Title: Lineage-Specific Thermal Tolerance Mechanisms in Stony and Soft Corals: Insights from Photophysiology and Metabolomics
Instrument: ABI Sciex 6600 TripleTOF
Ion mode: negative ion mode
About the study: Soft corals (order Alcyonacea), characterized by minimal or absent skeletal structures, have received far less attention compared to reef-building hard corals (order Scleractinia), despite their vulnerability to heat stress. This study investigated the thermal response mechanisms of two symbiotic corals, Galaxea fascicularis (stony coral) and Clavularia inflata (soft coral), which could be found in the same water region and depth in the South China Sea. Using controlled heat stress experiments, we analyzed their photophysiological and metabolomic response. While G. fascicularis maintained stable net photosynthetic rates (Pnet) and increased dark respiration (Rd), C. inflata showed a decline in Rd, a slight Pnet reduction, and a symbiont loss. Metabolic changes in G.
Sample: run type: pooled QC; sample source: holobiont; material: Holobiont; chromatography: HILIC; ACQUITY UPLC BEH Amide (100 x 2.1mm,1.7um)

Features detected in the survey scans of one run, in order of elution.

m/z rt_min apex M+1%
810.481 0.84 3.5e6 -
829.513 0.84 3.2e6 -
274.003 0.84 3.0e6 -
812.495 0.84 2.8e6 -
276.047 0.84 2.4e6 -
181.015 0.84 2.1e6 -
345.244 0.84 2.0e6 -
452.131 0.84 1.9e6 -
282.062 0.84 1.8e6 -
499.157 0.84 1.7e6 -
365.967 0.84 1.7e6 -
336.226 0.84 1.6e6 -
99.045 0.84 1.5e6 -
737.452 0.84 1.2e6 -
296.078 0.85 1.1e7 17
113.024 0.85 9.1e6 -
418.264 0.85 5.3e6 -
353.233 0.85 4.4e6 -
503.188 0.85 4.3e6 -
245.067 0.85 3.8e6 -
139.051 0.85 3.8e6 -
71.014 0.85 3.5e6 -
266.042 0.85 2.9e6 -
841.513 0.85 2.9e6 58
83.014 0.85 2.8e6 -
839.500 0.85 2.4e6 61
159.030 0.85 2.1e6 -
645.354 0.85 2.0e6 -
480.381 0.85 1.8e6 -
414.167 0.85 1.7e6 -
205.160 0.85 1.7e6 -
114.934 0.85 1.6e6 -
452.254 0.85 1.5e6 -
281.285 0.85 1.3e6 -
100.816 0.85 1.2e6 -
134.036 0.85 1.1e6 -
392.248 0.86 9.1e6 23
441.322 0.86 9.1e6 -
315.197 0.86 7.7e6 -
229.196 0.86 7.6e6 -
106.041 0.86 5.7e6 -
106.005 0.86 4.7e6 -
401.246 0.86 4.2e6 -
79.957 0.86 4.1e6 -
439.180 0.86 2.4e6 -
85.029 0.86 2.3e6 -
497.167 0.86 2.1e6 -
450.152 0.86 1.8e6 -
441.196 0.86 1.7e6 -
109.942 0.86 1.3e6 -
184.025 0.87 8.6e6 -
393.301 0.87 6.5e6 22
299.089 0.87 6.2e6 -
413.291 0.87 3.8e6 -
347.259 0.87 3.4e6 -
601.326 0.87 3.2e6 -
80.014 0.87 2.4e6 -
293.212 0.87 2.3e6 -
391.286 0.87 2.1e6 -
821.546 0.87 1.6e6 -
492.145 0.87 1.4e6 -
375.231 0.88 5.8e6 -
108.977 0.88 3.1e6 -
437.120 0.89 1.5e6 -
792.503 0.89 1.2e6 -
849.402 0.89 1.1e6 -
652.343 0.90 2.2e6 -
507.169 0.90 1.9e6 -
363.020 0.90 1.6e6 -
236.756 0.91 4.5e6 -
483.188 0.91 3.6e6 -
180.034 0.91 3.2e6 -
485.187 0.91 3.1e6 -
654.342 0.91 2.5e6 -
365.018 0.91 2.0e6 -
378.013 0.91 1.9e6 -
414.295 0.91 1.3e6 -
140.919 0.92 4.0e6 -
179.868 0.92 3.9e6 -
493.065 0.92 3.6e6 -
175.872 0.92 3.5e6 -
142.917 0.92 2.9e6 -
419.046 0.92 2.4e6 -
505.170 0.92 1.9e6 -
638.328 0.92 1.8e6 -
322.989 0.92 1.7e6 -
492.071 0.92 1.1e6 -
162.841 0.94 1.3e7 -
158.845 0.94 1.0e7 -
177.870 0.94 7.0e6 -
328.937 0.94 4.4e6 -
421.044 0.94 2.5e6 -
326.939 0.94 2.4e6 -
172.918 0.94 1.8e6 -
318.092 0.94 1.0e6 -
237.972 0.95 5.7e6 -
239.970 0.95 5.5e6 -
271.048 0.95 3.2e6 -
245.764 0.95 2.1e6 -
198.799 0.95 1.7e6 -
324.987 0.95 1.7e6 -
195.048 0.95 1.3e6 -
159.835 0.95 8.2e5 -
179.844 0.96 7.6e6 -
176.850 0.96 3.3e6 -
321.040 0.96 3.2e6 -
182.841 0.96 2.7e6 -
78.910 0.96 2.2e6 -
80.908 0.96 2.2e6 -
397.016 0.96 2.1e6 -
80.905 0.96 2.1e6 -
268.986 0.96 1.7e6 -
240.752 0.97 1.2e7 -
80.921 0.97 7.8e6 -
491.067 0.97 4.3e6 -
242.750 0.97 4.1e6 -
345.084 0.97 2.1e6 -
110.000 0.97 1.9e6 -
640.327 0.97 1.2e6 -
349.071 0.97 1.1e6 -
200.797 0.97 9.6e5 -
182.825 0.98 1.3e7 -
238.754 0.98 1.2e7 -
317.089 0.98 5.9e6 -
399.013 0.98 2.6e6 -
241.768 0.98 1.8e6 -
170.920 0.98 1.6e6 -
363.254 0.98 1.4e6 -
624.312 0.99 8.4e6 32
181.842 0.99 7.4e6 -
184.823 0.99 7.0e6 -
675.349 0.99 3.7e6 -
243.766 0.99 3.1e6 -
320.232 0.99 3.0e6 -
269.981 1.00 1.4e7 10
937.514 1.00 6.4e6 63
677.347 1.00 4.2e6 -
285.052 1.00 3.2e6 -
668.339 1.01 7.2e6 44
225.052 1.01 1.3e6 -
229.003 1.02 1.3e7 -
319.228 1.02 1.3e7 -
267.197 1.02 4.9e6 -
362.099 1.02 3.5e6 -
862.541 1.02 3.2e6 47
217.062 1.02 2.5e6 -
445.273 1.02 2.5e6 -
595.422 1.02 2.4e6 -
649.237 1.02 1.9e6 -
167.108 1.02 1.6e6 -
124.999 1.02 1.3e6 -
148.041 1.02 1.2e6 -
547.352 1.02 9.7e5 -
393.301 1.04 1.3e7 25
128.968 1.04 8.6e6 -
317.212 1.04 7.7e6 29
299.089 1.04 5.9e6 -
325.104 1.04 5.9e6 -
588.413 1.04 5.4e6 43
381.265 1.04 5.2e6 -
181.051 1.04 3.3e6 -
434.258 1.04 3.0e6 -
375.290 1.04 2.8e6 -
289.181 1.04 2.3e6 -
496.157 1.04 2.2e6 -
209.051 1.04 2.1e6 -
363.050 1.04 1.7e6 -
489.137 1.04 1.6e6 -
301.218 1.04 1.5e6 -
277.181 1.04 1.5e6 -
307.094 1.04 1.3e6 -
263.165 1.04 1.2e6 -
189.031 1.04 1.2e6 -
390.167 1.04 1.2e6 -
233.042 1.04 1.2e6 -
216.981 1.04 9.9e5 -
149.998 1.04 8.6e5 -
113.024 1.05 9.9e6 -
491.143 1.05 9.1e6 29
544.386 1.05 6.9e6 33
293.212 1.05 5.7e6 -
152.996 1.05 5.2e6 -
281.249 1.05 4.2e6 -
337.239 1.05 4.1e6 -
139.938 1.05 3.6e6 -
109.942 1.05 2.8e6 -
359.223 1.05 2.6e6 -
283.264 1.05 2.4e6 -
85.029 1.05 2.4e6 -
379.115 1.05 2.0e6 -
431.257 1.05 1.9e6 -
997.557 1.05 1.4e6 -
190.051 1.05 1.3e6 -
279.233 1.05 1.3e6 -
123.020 1.05 1.1e6 -
361.239 1.05 9.2e5 -
79.957 1.06 5.3e6 -
199.061 1.06 4.3e6 -
303.233 1.06 4.2e6 -
167.035 1.06 4.0e6 -
